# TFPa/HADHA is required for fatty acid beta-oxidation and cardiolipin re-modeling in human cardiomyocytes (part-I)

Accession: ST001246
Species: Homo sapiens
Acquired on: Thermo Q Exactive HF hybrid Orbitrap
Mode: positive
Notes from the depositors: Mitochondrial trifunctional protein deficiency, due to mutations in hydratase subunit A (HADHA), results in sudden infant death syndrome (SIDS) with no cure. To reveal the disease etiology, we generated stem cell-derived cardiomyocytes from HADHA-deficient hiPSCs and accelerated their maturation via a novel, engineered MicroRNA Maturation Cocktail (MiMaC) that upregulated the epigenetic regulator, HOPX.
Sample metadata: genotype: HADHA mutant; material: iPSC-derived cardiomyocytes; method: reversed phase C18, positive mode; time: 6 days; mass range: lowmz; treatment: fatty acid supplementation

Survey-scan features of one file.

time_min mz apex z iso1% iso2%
8.01 647.5585 3.8e5 - - -
8.02 214.1018 1.1e6 - - -
8.02 214.0314 2.0e5 - - -
8.02 196.1799 2.0e5 - - -
8.02 124.0870 3.9e5 - - -
8.02 214.1088 2.6e5 - - -
8.02 142.9964 1.6e5 - - -
8.03 270.2295 1.7e5 - - -
8.04 342.1676 2.5e5 - - -
8.04 673.5741 2.3e5 1 56 -
8.04 198.1767 2.5e5 - - -
8.08 216.9227 6.9e5 - - -
8.08 698.6424 3.9e5 1 45 -
8.08 676.6609 2.5e5 1 53 -
8.09 210.3139 1.7e5 - - -
8.10 213.2306 2.0e5 - - -
8.10 214.9546 1.9e5 - - -
8.10 130.1545 1.6e5 - - -
8.10 124.0870 3.3e5 - - -
8.12 135.0838 5.0e5 - - -
8.12 608.6338 2.1e5 - - -
8.14 214.1477 1.6e5 - - -
8.15 632.6340 1.2e6 1 44 -
8.15 130.1614 4.4e5 - - -
8.15 751.7652 2.1e5 - - -
8.15 737.7498 4.5e5 1 52 22
8.15 950.7787 2.4e5 1 81 -
8.15 752.7677 2.0e5 - - -
8.16 130.1648 2.7e5 - - -
8.16 196.1795 1.9e5 - - -
8.16 210.0842 1.7e5 - - -
8.17 635.6528 2.5e5 - - -
8.19 634.6496 5.7e5 - - -
8.20 656.6315 1.7e5 1 62 -
8.21 214.0737 4.4e5 - - -
8.21 198.1767 2.4e5 - - -
8.21 130.1533 2.3e5 - - -
8.21 149.0163 2.2e5 - - -
8.21 213.2295 1.8e5 - - -
8.21 196.1594 1.8e5 - - -
